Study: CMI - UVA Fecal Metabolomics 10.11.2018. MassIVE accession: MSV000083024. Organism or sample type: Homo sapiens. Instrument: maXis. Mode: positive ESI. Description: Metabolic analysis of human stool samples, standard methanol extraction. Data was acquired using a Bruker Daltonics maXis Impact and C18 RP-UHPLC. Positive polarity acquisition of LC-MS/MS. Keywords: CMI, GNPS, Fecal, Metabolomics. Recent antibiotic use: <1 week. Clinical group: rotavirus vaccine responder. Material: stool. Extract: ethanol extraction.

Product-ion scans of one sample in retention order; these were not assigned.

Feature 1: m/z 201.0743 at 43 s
- 86.059/102
- 86.095/279
- 87.090/709
- 113.964/134
- 114.063/198
- 118.941/287
- 124.044/102
- 128.027/126
- 130.091/104
- 136.953/343
- 141.956/238
- 149.017/98
- 157.073/130
- 158.123/117
- 158.975/181
- 159.968/355
- 175.117/109
- 182.136/100
- 183.078/121
- 183.114/277
- 191.025/140
- 201.074/1000

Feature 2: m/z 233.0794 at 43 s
- 83.048/112
- 84.960/628
- 86.095/119
- 88.073/125
- 114.055/175
- 117.057/128
- 118.067/128
- 124.076/131
- 137.059/131
- 142.982/125
- 151.035/112
- 154.050/112
- 160.068/112
- 162.015/159
- 162.967/234
- 165.063/116
- 170.036/112
- 174.078/159
- 183.048/112
- 190.968/191
- 193.003/116
- 233.081/1000

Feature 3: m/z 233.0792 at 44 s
- 84.959/137
- 88.038/134
- 88.077/128
- 100.968/102
- 102.056/125
- 105.035/125
- 116.966/114
- 117.057/125
- 126.055/114
- 128.006/114
- 128.070/105
- 128.950/105
- 130.051/169
- 147.033/105
- 170.978/108
- 174.077/128
- 176.056/117
- 190.962/175
- 205.013/105
- 208.975/254
- 213.917/120
- 233.081/1000

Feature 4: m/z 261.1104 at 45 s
- 85.026/47
- 86.096/191
- 87.032/106
- 98.095/87
- 99.045/25
- 109.066/26
- 112.989/26
- 114.033/30
- 126.054/36
- 128.107/79
- 131.059/126
- 132.102/55
- 136.037/34
- 140.107/29
- 144.106/28
- 174.112/42
- 182.118/170
- 200.129/593
- 218.141/156
- 228.123/346
- 246.133/1000
- 261.112/42

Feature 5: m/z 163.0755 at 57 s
- 79.052/82
- 80.049/117
- 83.048/92
- 84.960/281
- 88.037/112
- 98.988/82
- 102.968/85
- 103.051/164
- 105.033/396
- 106.038/107
- 109.073/92
- 116.950/75
- 118.943/67
- 119.091/119
- 119.976/85
- 120.079/1000
- 127.077/194
- 131.037/107
- 144.991/82
- 150.958/90
- 154.965/57
- 163.076/333

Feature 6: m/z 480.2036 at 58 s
- 107.047/32
- 120.081/1000
- 121.083/102
- 145.078/20
- 166.087/611
- 167.088/65
- 170.997/23
- 199.150/20
- 204.090/20
- 247.985/25
- 283.075/22
- 287.983/25

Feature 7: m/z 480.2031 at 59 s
- 103.056/36
- 116.030/25
- 120.080/839
- 121.081/150
- 131.050/81
- 131.823/30
- 146.062/28
- 148.080/32
- 149.057/103
- 150.060/36
- 166.060/50
- 166.087/1000
- 167.089/95
- 183.031/26
- 215.026/32
- 225.042/43
- 226.038/29
- 241.091/27
- 248.154/40
- 314.032/26
- 329.029/32
- 464.126/27

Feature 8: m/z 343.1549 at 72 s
- 100.078/40
- 105.033/434
- 120.083/123
- 138.058/43
- 141.092/50
- 147.117/53
- 163.076/1000
- 166.091/40
- 176.072/40
- 182.106/56
- 183.120/47
- 201.010/43
- 206.047/46
- 224.128/49
- 240.031/43
- 254.076/54
- 280.979/47
- 284.083/44
- 285.021/54
- 285.289/57
- 311.143/56
- 331.222/41

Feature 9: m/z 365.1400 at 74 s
- 84.045/298
- 96.078/182
- 116.000/147
- 126.053/199
- 128.072/154
- 128.106/205
- 130.062/236
- 139.051/161
- 142.087/147
- 144.082/284
- 196.081/202
- 206.999/168
- 208.045/147
- 240.020/158
- 257.099/161
- 283.127/229
- 309.140/257
- 319.118/154
- 346.173/175
- 347.184/205
- 357.237/154
- 365.136/1000

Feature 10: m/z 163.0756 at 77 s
- 77.037/109
- 81.067/144
- 84.958/461
- 89.939/106
- 99.043/93
- 101.059/141
- 102.967/218
- 102.999/90
- 105.034/814
- 106.994/135
- 110.977/106
- 116.934/99
- 116.975/112
- 117.052/83
- 118.945/106
- 120.981/192
- 125.987/135
- 134.962/74
- 145.019/103
- 145.035/119
- 147.064/74
- 163.077/1000

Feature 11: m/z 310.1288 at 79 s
- 87.031/167
- 116.074/160
- 120.081/349
- 130.062/384
- 132.083/392
- 143.058/187
- 148.075/130
- 157.052/145
- 166.090/417
- 174.089/162
- 178.087/579
- 208.097/150
- 211.078/175
- 216.115/127
- 244.092/182
- 264.125/858
- 283.023/157
- 285.030/165
- 292.119/1000
- 293.150/172
- 305.986/157
- 310.132/923

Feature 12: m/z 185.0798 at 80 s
- 84.959/1000
- 86.099/137
- 86.119/87
- 88.930/109
- 100.997/87
- 106.980/130
- 110.972/152
- 114.093/115
- 114.957/109
- 125.019/118
- 131.969/146
- 132.959/140
- 137.952/109
- 140.987/90
- 145.088/93
- 153.070/102
- 154.959/93
- 156.068/102
- 161.968/127
- 163.028/118
- 167.072/99
- 185.082/93

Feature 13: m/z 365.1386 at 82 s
- 84.045/91
- 85.025/73
- 126.054/140
- 130.990/81
- 132.101/124
- 144.049/81
- 152.069/148
- 156.070/67
- 189.085/73
- 202.167/81
- 210.072/67
- 231.140/71
- 253.107/67
- 277.036/91
- 282.152/75
- 283.125/148
- 305.998/130
- 309.144/95
- 321.980/71
- 329.173/174
- 363.210/81
- 365.141/1000

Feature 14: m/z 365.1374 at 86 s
- 85.027/70
- 104.043/66
- 138.114/78
- 162.092/74
- 192.102/84
- 195.013/68
- 202.102/70
- 202.141/84
- 207.102/72
- 208.033/84
- 212.126/70
- 221.034/68
- 223.165/70
- 255.075/78
- 258.140/102
- 267.135/72
- 306.114/70
- 310.148/82
- 345.202/72
- 349.135/80
- 363.191/104
- 365.141/1000

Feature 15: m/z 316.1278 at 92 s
- 88.075/23
- 97.079/26
- 105.034/300
- 112.079/21
- 140.107/83
- 149.060/1000
- 150.063/70
- 151.092/32
- 171.156/30
- 190.109/47
- 199.137/24
- 225.121/27
- 247.016/21
- 283.161/25
- 301.178/61

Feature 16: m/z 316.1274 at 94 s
- 77.037/24
- 105.033/253
- 106.038/22
- 123.091/22
- 140.106/49
- 149.029/21
- 149.061/1000
- 150.063/103
- 283.169/79
- 301.179/65

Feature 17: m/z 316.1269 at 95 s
- 105.033/237
- 112.076/39
- 140.072/22
- 140.107/46
- 149.060/1000
- 150.064/87
- 151.064/23
- 157.132/32
- 171.153/31
- 188.091/73
- 190.107/30
- 213.127/23
- 283.163/41
- 301.174/84

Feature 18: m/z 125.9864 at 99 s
- 78.998/74
- 79.055/53
- 84.032/50
- 84.959/1000
- 99.007/69
- 102.945/53
- 102.968/160
- 109.030/212
- 109.065/55
- 110.972/61
- 115.015/69

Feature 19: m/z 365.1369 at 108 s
- 86.096/81
- 106.065/69
- 110.982/73
- 125.069/67
- 126.056/77
- 131.000/81
- 153.090/75
- 176.990/85
- 208.090/83
- 219.081/95
- 219.136/75
- 226.127/65
- 234.076/77
- 281.149/141
- 298.896/101
- 301.146/81
- 312.171/69
- 326.961/65
- 345.157/69
- 357.234/85
- 363.170/89
- 365.138/1000

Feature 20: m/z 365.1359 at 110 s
- 83.048/114
- 98.975/171
- 116.071/219
- 118.032/97
- 118.948/100
- 140.065/122
- 165.008/114
- 166.089/114
- 174.114/120
- 178.022/105
- 195.019/131
- 213.131/97
- 233.008/108
- 233.077/108
- 243.103/151
- 263.147/125
- 265.996/157
- 277.084/117
- 305.024/100
- 330.031/117
- 343.059/105
- 365.140/1000

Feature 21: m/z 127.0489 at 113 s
- 81.072/198
- 82.054/106
- 83.051/108
- 84.054/103
- 84.960/590
- 86.051/85
- 92.947/69
- 93.020/34
- 99.044/42
- 102.970/153
- 108.969/69
- 109.026/185
- 109.045/95
- 109.065/101
- 110.025/228
- 127.050/1000

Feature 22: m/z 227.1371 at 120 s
- 84.046/76
- 87.045/73
- 105.032/417
- 106.036/90
- 116.071/109
- 122.092/163
- 123.089/107
- 141.101/85
- 145.934/85
- 149.061/1000
- 150.062/59
- 160.986/109
- 167.067/104
- 176.132/111
- 178.026/76
- 205.035/81
- 208.151/73
- 210.112/78
- 211.105/156
- 221.103/62
- 224.049/78
- 227.140/550

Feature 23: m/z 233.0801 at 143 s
- 81.033/139
- 84.957/257
- 105.033/196
- 110.074/196
- 116.069/257
- 125.994/159
- 126.090/159
- 130.048/180
- 130.977/135
- 134.079/139
- 134.922/176
- 144.018/139
- 145.074/135
- 158.087/139
- 163.125/131
- 172.096/200
- 181.037/143
- 190.986/200
- 208.971/151
- 216.069/151
- 217.131/135
- 233.081/1000

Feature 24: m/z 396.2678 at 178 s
- 81.069/35
- 83.049/1000
- 84.052/69
- 85.028/34
- 95.049/31
- 97.064/41
- 99.079/51
- 113.058/27
- 114.091/37
- 115.075/351
- 116.075/34
- 121.102/32
- 122.096/41
- 127.076/85
- 138.093/28
- 182.117/58
- 262.155/32
- 300.216/25
- 350.240/29
- 387.262/247
- 387.767/104
- 388.267/53

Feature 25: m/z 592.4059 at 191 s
- 81.069/23
- 83.049/333
- 84.052/17
- 85.028/13
- 89.060/17
- 99.080/20
- 115.075/28
- 127.076/32
- 142.120/9
- 156.140/10
- 158.118/12
- 174.152/14
- 186.149/8
- 300.216/65
- 318.230/15
- 416.303/70
- 417.306/12
- 434.312/227
- 435.315/37
- 436.322/11
- 590.366/8
- 592.406/1000

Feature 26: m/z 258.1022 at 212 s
- 99.081/50
- 105.033/646
- 106.038/188
- 117.092/256
- 118.096/47
- 124.047/47
- 145.070/72
- 160.991/181
- 163.077/1000
- 164.079/668
- 165.081/73
- 165.992/54
- 166.059/58
- 177.068/72
- 179.001/285
- 191.058/48
- 197.013/259
- 197.084/126
- 206.088/193
- 209.071/87
- 215.024/321
- 258.104/288

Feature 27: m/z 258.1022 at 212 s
- 105.033/901
- 106.036/141
- 117.092/257
- 118.094/136
- 123.046/74
- 139.069/78
- 154.076/147
- 157.051/57
- 160.991/173
- 163.076/1000
- 164.080/774
- 165.083/68
- 179.002/235
- 185.064/53
- 191.060/70
- 197.013/254
- 197.083/212
- 206.091/184
- 209.066/123
- 215.023/388
- 240.129/79
- 258.102/212

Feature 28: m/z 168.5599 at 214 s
- 81.068/82
- 84.959/219
- 95.044/73
- 97.061/88
- 98.975/125
- 105.033/1000
- 107.084/207
- 109.066/107
- 109.103/146
- 110.975/88
- 112.972/116
- 112.991/128
- 123.115/238
- 130.020/122
- 139.123/101
- 141.093/85
- 146.069/110
- 149.012/98
- 151.077/104
- 153.074/113
- 155.067/174
- 166.052/122

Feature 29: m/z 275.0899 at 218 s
- 79.056/185
- 94.065/150
- 109.082/96
- 117.002/94
- 131.085/109
- 141.089/150
- 142.074/114
- 170.036/96
- 179.107/152
- 187.084/122
- 192.089/102
- 199.137/104
- 201.043/102
- 205.097/99
- 210.078/129
- 212.017/104
- 239.124/165
- 243.168/99
- 246.120/114
- 262.143/122
- 263.111/173
- 275.092/1000

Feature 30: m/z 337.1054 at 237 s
- 81.070/16
- 93.056/16
- 109.065/17
- 165.126/22
- 167.112/26
- 189.110/25
- 203.111/15
- 205.091/20
- 211.098/32
- 216.093/19
- 226.108/17
- 230.099/15
- 231.072/14
- 232.110/16
- 294.222/17
- 295.160/16
- 319.216/15
- 320.270/14
- 321.191/14
- 335.183/60
- 335.222/306
- 337.107/1000

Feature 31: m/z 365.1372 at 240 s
- 81.072/85
- 95.050/67
- 96.082/70
- 105.071/81
- 121.101/76
- 123.118/109
- 138.128/60
- 143.086/127
- 149.098/69
- 160.069/61
- 179.071/70
- 193.151/67
- 250.230/69
- 286.054/100
- 315.172/64
- 318.246/87
- 328.231/67
- 331.195/64
- 345.173/93
- 347.180/66
- 363.238/114
- 365.138/1000

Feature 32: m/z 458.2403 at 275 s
- 80.922/67
- 85.029/127
- 90.067/71
- 95.087/67
- 97.068/67
- 102.966/107
- 104.984/66
- 107.086/91
- 109.064/76
- 115.055/64
- 123.116/66
- 128.982/83
- 130.087/122
- 144.105/67
- 154.075/118
- 173.098/68
- 269.151/73
- 290.065/66
- 295.145/78
- 368.161/63
- 413.099/63
- 458.240/1000

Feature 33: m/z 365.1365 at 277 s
- 76.010/682
- 86.094/606
- 95.084/591
- 99.045/924
- 109.064/652
- 131.003/758
- 134.095/652
- 141.090/591
- 143.085/591
- 143.119/621
- 149.014/576
- 153.015/697
- 153.094/636
- 165.133/652
- 191.142/591
- 193.120/773
- 209.049/727
- 221.130/621
- 233.068/606
- 273.181/667
- 300.202/727
- 363.246/1000

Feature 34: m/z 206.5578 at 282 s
- 77.037/44
- 81.032/37
- 82.958/27
- 95.048/29
- 95.072/53
- 105.034/1000
- 106.037/178
- 107.046/26
- 109.068/67
- 117.000/37
- 122.085/70
- 137.056/30
- 150.127/43
- 160.987/99
- 161.993/44
- 162.995/37
- 164.966/29
- 165.992/85
- 178.156/29
- 179.005/177
- 181.005/42
- 197.011/205

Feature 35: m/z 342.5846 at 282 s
- 77.037/80
- 81.031/62
- 105.006/21
- 105.033/1000
- 106.036/66
- 121.101/29
- 149.060/562
- 150.064/50
- 153.995/31
- 163.076/83
- 182.975/21
- 208.955/48
- 212.980/32
- 213.994/25
- 239.000/69
- 265.018/63
- 266.991/21
- 267.018/24
- 283.029/336
- 284.032/20
- 285.026/87
- 287.023/34

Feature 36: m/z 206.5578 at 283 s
- 77.038/108
- 84.949/33
- 105.033/1000
- 106.036/137
- 114.056/54
- 116.999/39
- 133.089/49
- 144.994/89
- 147.117/43
- 147.929/26
- 147.968/46
- 151.039/33
- 151.125/65
- 160.992/324
- 171.115/35
- 179.003/184
- 184.001/51
- 196.947/41
- 197.014/270

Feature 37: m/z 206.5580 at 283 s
- 77.038/58
- 105.032/1000
- 106.035/110
- 117.001/74
- 126.983/34
- 128.964/26
- 136.113/39
- 137.111/50
- 143.092/37
- 147.115/75
- 149.096/32
- 150.127/28
- 160.988/62
- 164.111/46
- 167.068/32
- 179.001/89
- 180.007/65
- 184.007/27
- 188.134/41
- 195.052/28
- 197.014/71
- 200.983/69

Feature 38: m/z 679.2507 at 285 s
- 93.070/57
- 149.059/131
- 163.078/58
- 165.059/52
- 171.119/79
- 243.095/63
- 333.210/53
- 337.105/732
- 337.172/52
- 338.126/55
- 345.166/62
- 365.045/49
- 365.138/1000
- 365.232/75
- 366.143/234
- 366.243/83
- 368.258/55
- 390.079/73
- 508.654/49
- 619.235/98
- 676.459/67
- 677.435/65

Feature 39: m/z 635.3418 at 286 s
- 81.070/295
- 91.057/113
- 119.083/226
- 135.115/143
- 165.091/126
- 249.114/235
- 257.077/124
- 270.188/126
- 285.063/122
- 319.162/128
- 319.226/267
- 321.242/115
- 322.237/124
- 337.107/694
- 365.135/107
- 406.160/124
- 525.306/132
- 632.364/109
- 632.428/128
- 633.343/218
- 633.419/256
- 635.344/1000

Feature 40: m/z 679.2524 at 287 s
- 93.070/86
- 96.086/57
- 105.033/60
- 150.097/66
- 161.132/78
- 179.104/60
- 201.127/78
- 206.131/68
- 227.126/105
- 245.229/98
- 263.240/185
- 337.108/697
- 337.264/72
- 338.108/154
- 360.195/70
- 362.180/59
- 365.137/1000
- 365.234/79
- 366.138/170
- 386.368/57
- 573.417/69
- 677.377/159

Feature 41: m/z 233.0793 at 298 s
- 81.034/43
- 99.079/53
- 100.998/49
- 101.022/574
- 102.027/449
- 102.967/86
- 108.065/42
- 119.007/38
- 119.035/95
- 123.080/43
- 147.983/41
- 154.999/60
- 158.092/121
- 175.150/50
- 176.102/47
- 179.104/45
- 201.113/39
- 209.062/53
- 212.115/54
- 217.116/47
- 227.102/39
- 233.081/1000

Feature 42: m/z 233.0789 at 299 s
- 95.085/160
- 99.082/76
- 101.023/118
- 102.025/67
- 105.038/143
- 105.065/96
- 114.954/73
- 117.963/76
- 135.077/87
- 149.012/180
- 150.968/101
- 157.084/79
- 174.056/90
- 176.977/96
- 186.040/107
- 189.018/79
- 191.011/98
- 192.012/76
- 197.080/76
- 201.003/107
- 203.062/98
- 233.081/1000

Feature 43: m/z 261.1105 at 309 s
- 82.061/72
- 115.006/80
- 116.069/118
- 121.105/83
- 127.107/49
- 131.018/60
- 137.095/95
- 143.099/89
- 155.022/118
- 157.152/112
- 161.133/83
- 165.999/164
- 170.089/129
- 184.090/118
- 185.990/92
- 199.068/95
- 216.018/141
- 220.969/95
- 245.125/95
- 251.059/83
- 261.112/1000

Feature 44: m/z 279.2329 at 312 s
- 81.069/1000
- 82.071/112
- 91.054/101
- 93.067/165
- 95.085/720
- 96.086/80
- 97.101/166
- 107.085/139
- 109.101/442
- 119.084/147
- 121.101/169
- 123.084/73
- 123.117/275
- 135.117/134
- 137.134/153
- 173.132/94
- 187.160/93
- 195.141/123
- 209.154/138
- 210.161/102
- 223.171/72
- 279.235/585

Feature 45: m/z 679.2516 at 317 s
- 131.087/22
- 337.106/1000
- 338.109/148
- 365.136/419
- 366.141/136
- 677.416/28

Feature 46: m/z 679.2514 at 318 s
- 77.040/49
- 121.103/83
- 137.052/53
- 137.089/42
- 153.100/51
- 211.141/43
- 225.087/41
- 248.157/48
- 283.085/42
- 289.221/44
- 291.206/53
- 335.184/59
- 337.107/1000
- 338.108/276
- 341.230/49
- 353.198/69
- 365.137/541
- 366.140/254
- 409.244/42
- 563.343/44
- 640.404/49
- 677.398/102

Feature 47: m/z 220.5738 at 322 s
- 77.039/113
- 85.064/49
- 96.051/55
- 105.033/1000
- 105.058/46
- 106.038/112
- 108.966/41
- 117.001/74
- 132.957/41
- 134.060/46
- 155.084/41
- 160.990/76
- 163.077/114
- 167.061/54
- 179.002/91
- 181.005/49
- 182.810/43
- 184.010/53
- 197.014/331
- 199.012/53
- 215.023/257
- 216.023/61

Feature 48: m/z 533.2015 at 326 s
- 105.034/759
- 106.037/53
- 149.058/39
- 160.991/183
- 163.075/459
- 164.080/42
- 179.001/160
- 197.013/153
- 215.022/121
- 249.098/23
- 301.043/25
- 301.109/210
- 302.119/23
- 362.129/1000
- 363.133/98
- 381.103/47
- 399.113/89
- 503.140/121
- 504.143/39
- 521.147/32
- 531.364/33

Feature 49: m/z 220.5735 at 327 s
- 77.037/88
- 81.032/169
- 105.034/1000
- 106.038/88
- 117.965/54
- 119.983/50
- 122.075/69
- 131.083/47
- 137.132/62
- 154.992/68
- 160.992/51
- 161.134/41
- 163.074/112
- 179.004/195
- 183.980/51
- 189.012/51
- 197.011/524
- 203.185/53
- 213.079/49
- 215.023/171
- 216.029/73
- 218.047/41

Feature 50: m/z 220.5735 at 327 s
- 81.035/80
- 85.044/61
- 95.048/40
- 105.012/46
- 105.033/1000
- 106.036/152
- 131.975/45
- 135.115/65
- 147.980/73
- 149.016/46
- 149.990/47
- 160.971/58
- 163.076/107
- 163.113/47
- 165.991/64
- 168.005/46
- 169.996/59
- 179.003/117
- 196.938/46
- 197.013/229
- 198.021/54
- 215.026/114

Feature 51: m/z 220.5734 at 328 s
- 79.053/47
- 80.941/44
- 81.032/65
- 82.075/46
- 95.046/50
- 96.887/44
- 105.033/1000
- 106.049/46
- 112.969/64
- 132.982/50
- 147.017/54
- 147.981/44
- 153.972/54
- 159.136/46
- 160.989/190
- 163.078/190
- 179.005/191
- 180.004/94
- 197.011/214
- 209.070/47
- 212.980/55
- 215.021/114

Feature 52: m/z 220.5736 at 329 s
- 77.035/28
- 81.032/54
- 105.033/1000
- 106.036/139
- 114.980/24
- 116.999/34
- 133.019/24
- 140.963/29
- 148.988/26
- 149.137/29
- 160.995/58
- 161.995/31
- 163.060/40
- 163.076/110
- 163.984/27
- 165.090/30
- 179.003/122
- 197.013/186
- 198.022/31
- 204.025/27
- 209.063/113
- 215.026/102

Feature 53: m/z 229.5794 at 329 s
- 77.042/68
- 81.031/36
- 81.065/50
- 105.033/1000
- 112.969/48
- 129.988/44
- 147.984/64
- 149.062/88
- 156.057/36
- 160.990/331
- 170.993/28
- 175.910/38
- 179.004/289
- 187.109/35
- 193.019/65
- 196.956/32
- 197.011/179
- 198.022/62
- 209.063/71
- 211.001/28
- 215.022/166
- 228.075/40

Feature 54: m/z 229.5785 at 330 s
- 77.038/50
- 81.055/32
- 101.026/70
- 105.033/1000
- 106.037/75
- 118.951/37
- 125.072/48
- 133.100/113
- 147.986/56
- 149.058/66
- 160.972/50
- 160.993/399
- 163.073/55
- 174.103/40
- 179.003/218
- 186.959/45
- 197.014/258
- 205.122/32
- 209.061/50
- 215.021/27
- 219.034/88

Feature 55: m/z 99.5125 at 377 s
- 87.008/390
- 88.003/1000
- 97.008/434

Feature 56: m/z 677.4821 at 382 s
- 89.060/87
- 95.048/41
- 99.045/35
- 105.068/63
- 113.978/36
- 134.092/33
- 159.082/34
- 165.127/53
- 184.078/70
- 185.079/45
- 225.171/34
- 337.101/155
- 338.107/97
- 346.864/34
- 355.278/36
- 365.137/305
- 382.273/36
- 437.243/37
- 456.289/37
- 661.482/39
- 675.415/37
- 677.478/1000

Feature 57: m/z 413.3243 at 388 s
- 83.048/54
- 95.085/53
- 121.020/50
- 124.072/63
- 158.106/57
- 158.959/55
- 165.104/55
- 171.099/48
- 185.064/53
- 193.129/60
- 223.094/81
- 253.880/48
- 259.226/58
- 264.146/74
- 287.905/53
- 301.261/75
- 317.233/84
- 318.259/51
- 319.268/57
- 339.179/48
- 411.266/55
- 413.326/1000

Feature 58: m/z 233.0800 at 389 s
- 105.034/253
- 147.012/114
- 153.979/146
- 181.946/95
- 188.987/135
- 203.146/176
- 233.079/1000

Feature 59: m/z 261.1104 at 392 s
- 81.069/128
- 82.066/125
- 92.056/91
- 123.116/136
- 129.971/132
- 140.973/121
- 150.147/132
- 162.152/45
- 172.865/83
- 178.097/87
- 178.980/91
- 197.157/125
- 219.114/76
- 261.114/1000

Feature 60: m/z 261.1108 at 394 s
- 93.072/148
- 113.062/96
- 117.959/109
- 131.973/125
- 165.026/119
- 165.161/51
- 178.991/77
- 189.989/100
- 230.097/119
- 230.992/132
- 261.112/1000

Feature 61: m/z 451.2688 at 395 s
- 79.055/66
- 81.034/49
- 91.074/45
- 104.069/49
- 113.131/45
- 118.089/49
- 127.148/45
- 153.098/52
- 180.140/55
- 230.174/55
- 231.216/45
- 237.157/62
- 243.166/55
- 307.195/59
- 329.321/86
- 345.166/47
- 395.215/63
- 435.373/101
- 435.409/49
- 449.290/56
- 449.427/66
- 451.268/1000

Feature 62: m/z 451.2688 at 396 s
- 89.060/58
- 90.062/40
- 103.076/43
- 105.033/40
- 109.099/51
- 111.118/55
- 133.089/74
- 136.076/46
- 182.098/40
- 210.130/42
- 217.134/50
- 222.182/41
- 239.295/40
- 318.000/80
- 323.050/41
- 376.796/51
- 395.181/40
- 404.187/56
- 431.966/47
- 447.425/42
- 449.329/119
- 451.269/1000

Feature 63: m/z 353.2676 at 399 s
- 77.007/402
- 87.081/529
- 95.016/402
- 113.075/353
- 121.062/363
- 132.985/441
- 147.091/471
- 156.980/402
- 157.072/500
- 161.135/422
- 167.109/373
- 171.056/431
- 186.949/461
- 269.153/382
- 285.032/363
- 311.199/402
- 314.289/461
- 329.164/471
- 331.307/1000
- 332.315/490
- 337.218/392
- 351.222/824
